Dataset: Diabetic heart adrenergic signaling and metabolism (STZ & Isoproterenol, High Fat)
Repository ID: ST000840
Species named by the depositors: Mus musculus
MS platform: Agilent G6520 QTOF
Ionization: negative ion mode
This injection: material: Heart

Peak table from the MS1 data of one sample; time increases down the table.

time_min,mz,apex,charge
13.70,473.276,1.0e3,-
13.70,459.300,8.6e2,-
13.70,192.070,7.9e2,-
13.72,416.272,1.2e3,-
13.72,263.007,9.5e2,-
13.72,476.311,7.3e2,-
13.72,502.266,7.1e2,-
13.74,336.900,9.9e2,-
13.74,219.846,8.8e2,-
13.74,361.189,6.9e2,-
13.75,405.162,1.3e3,1
13.75,253.017,8.9e2,-
13.77,475.301,1.0e3,-
13.77,444.242,1.0e3,-
13.79,195.907,1.1e3,-
13.79,278.153,8.2e2,-
13.79,290.908,7.4e2,-
13.80,390.257,9.6e2,-
13.80,448.275,8.8e2,-
13.80,259.981,7.7e2,-
13.80,304.170,7.3e2,-
13.82,177.039,9.7e2,-
13.82,257.820,7.6e2,-
13.84,390.255,1.4e3,-
13.84,329.097,9.3e2,-
13.84,661.369,6.9e2,-
13.85,450.301,7.3e2,-
13.85,418.238,7.1e2,-
13.85,828.989,7.0e2,-
13.87,513.294,1.2e3,-
13.87,490.283,9.8e2,-
13.87,188.941,9.2e2,-
13.87,297.824,8.8e2,-
13.87,491.273,8.5e2,-
13.87,275.107,8.4e2,-
13.89,450.306,7.4e2,-
13.89,331.107,7.4e2,-
13.90,515.284,1.4e3,-
13.90,214.915,1.3e3,-
13.90,177.036,8.2e2,-
13.90,637.349,7.0e2,-
13.92,176.898,1.3e3,-
13.92,530.308,8.3e2,-
13.92,208.072,7.7e2,-
13.94,531.281,7.7e2,-
13.94,984.996,7.1e2,-
13.95,198.957,1.3e3,-
13.95,635.217,7.1e2,-
13.97,432.268,9.7e2,-
13.97,364.891,9.0e2,-
13.97,263.011,8.7e2,-
13.99,116.962,1.3e3,-
13.99,310.903,1.2e3,-
13.99,388.134,1.1e3,-
13.99,275.105,9.0e2,-
13.99,404.232,8.3e2,-
13.99,326.033,8.1e2,-
14.00,503.277,1.8e3,-
14.00,459.306,1.2e3,-
14.00,473.280,1.2e3,-
14.00,490.294,9.8e2,-
14.00,138.939,8.0e2,-
14.00,271.101,8.0e2,-
14.00,476.330,8.0e2,-
14.00,671.341,7.5e2,-
14.00,297.826,7.3e2,-
14.02,607.380,9.8e2,1
14.02,364.887,9.8e2,-
14.02,474.264,7.5e2,-
14.02,318.146,7.2e2,-
14.02,146.029,7.1e2,-
14.03,488.282,1.4e3,-
14.03,248.975,9.9e2,-
14.05,292.893,1.6e3,-
14.05,287.913,1.3e3,-
14.05,257.818,7.1e2,-
14.07,116.965,1.1e3,-
14.07,529.295,8.7e2,-
14.07,418.244,7.0e2,-
14.07,531.292,6.9e2,-
14.08,673.364,1.1e3,1
14.08,289.061,9.4e2,-
14.08,476.321,7.9e2,-
14.12,477.275,7.0e2,-
14.13,673.358,8.3e2,-
14.13,958.243,8.2e2,-
14.15,503.275,1.3e3,-
14.17,577.034,8.8e2,-
14.17,421.231,8.2e2,-
14.18,448.006,1.5e3,-
14.18,263.007,1.2e3,-
14.18,548.043,9.0e2,-
14.18,1081.113,8.8e2,-
14.18,780.013,8.6e2,-
14.20,584.019,1.6e3,1
14.20,558.069,1.0e3,-
14.22,566.051,1.3e3,-
14.22,635.970,1.2e3,1
14.22,644.033,1.1e3,-
14.22,778.020,1.1e3,-
14.22,158.926,1.1e3,-
14.22,932.635,9.8e2,2
14.22,700.054,9.2e2,-
14.22,626.020,7.5e2,-
14.23,600.009,1.6e3,-
14.23,766.071,9.4e2,1
14.23,621.003,8.1e2,-
14.23,725.079,8.1e2,-
14.23,613.983,6.9e2,-
14.25,621.995,1.6e3,1
14.25,565.048,9.5e2,-
14.27,665.109,8.5e2,-
14.28,263.009,9.8e2,-
14.28,662.600,8.1e2,-
14.28,644.025,8.1e2,-
14.32,365.221,8.2e2,-
14.33,807.992,1.6e3,-
14.35,211.080,1.2e3,-
14.35,336.901,9.0e2,-
14.35,529.286,8.8e2,-
14.35,138.941,8.6e2,-
14.37,673.364,1.1e3,-
14.38,515.293,1.1e3,-
14.38,476.328,9.8e2,-
14.38,339.038,8.8e2,-
14.38,450.304,7.2e2,-
14.38,406.249,7.1e2,-
14.40,174.957,1.7e3,-
14.42,146.030,7.7e2,-
14.42,341.030,7.4e2,-
14.43,488.286,1.3e3,-
14.43,515.285,1.0e3,-
14.45,473.283,1.3e3,-
14.45,459.308,1.2e3,-
14.45,491.272,9.4e2,-
14.45,275.104,7.7e2,-
14.47,292.892,1.6e3,-
14.47,210.999,1.6e3,-
14.47,475.299,9.7e2,-
14.47,312.906,7.6e2,-
14.48,172.834,9.5e2,-
14.48,188.940,9.2e2,-
14.48,529.296,8.9e2,-
14.48,582.369,8.2e2,-
14.48,472.245,7.5e2,-
14.50,116.930,9.7e2,-
14.50,162.840,9.7e2,-
14.50,268.900,9.6e2,-
14.50,388.134,9.3e2,-
14.50,209.934,8.9e2,-
14.50,347.211,8.8e2,-
14.50,257.820,8.5e2,-
14.50,361.192,7.9e2,-
14.50,195.034,7.9e2,-
14.50,591.337,7.1e2,-
14.52,174.060,1.1e3,-
14.52,176.900,1.0e3,-
14.52,257.927,9.5e2,-
14.52,643.363,7.0e2,1
14.53,463.280,1.5e3,1
14.53,141.017,1.0e3,-
14.53,283.268,7.3e2,-
14.55,462.275,1.2e3,-
14.55,530.316,8.0e2,-
14.55,519.290,6.9e2,-
14.57,727.361,7.4e2,-
14.58,339.036,1.3e3,-
14.58,448.268,1.1e3,-
14.58,472.253,8.6e2,-
14.58,297.823,7.9e2,-
14.58,474.262,7.7e2,-
14.58,365.226,7.4e2,-
14.60,248.973,8.8e2,-
14.60,938.996,8.5e2,-
14.60,364.240,8.4e2,-
14.60,163.840,7.1e2,-
14.60,120.038,7.1e2,-
14.62,443.133,1.2e3,-
14.62,515.292,1.2e3,-
14.62,517.288,9.7e2,-
14.62,278.156,7.7e2,-
14.62,192.071,7.4e2,-
14.63,405.160,1.1e3,1
14.63,170.834,1.0e3,-
14.63,274.882,8.0e2,-
14.65,195.812,9.7e2,-
14.65,637.348,8.6e2,-
14.65,248.047,7.8e2,-
14.65,446.248,7.7e2,-
14.67,195.035,1.0e3,-
14.67,156.948,9.4e2,-
14.67,219.847,8.2e2,-
14.67,289.909,7.9e2,-
14.67,146.030,7.2e2,-
14.68,339.034,1.3e3,-
14.68,529.293,8.6e2,-
14.68,603.962,8.5e2,-
14.68,531.296,7.6e2,-
14.68,316.064,7.3e2,-
14.70,390.255,1.6e3,-
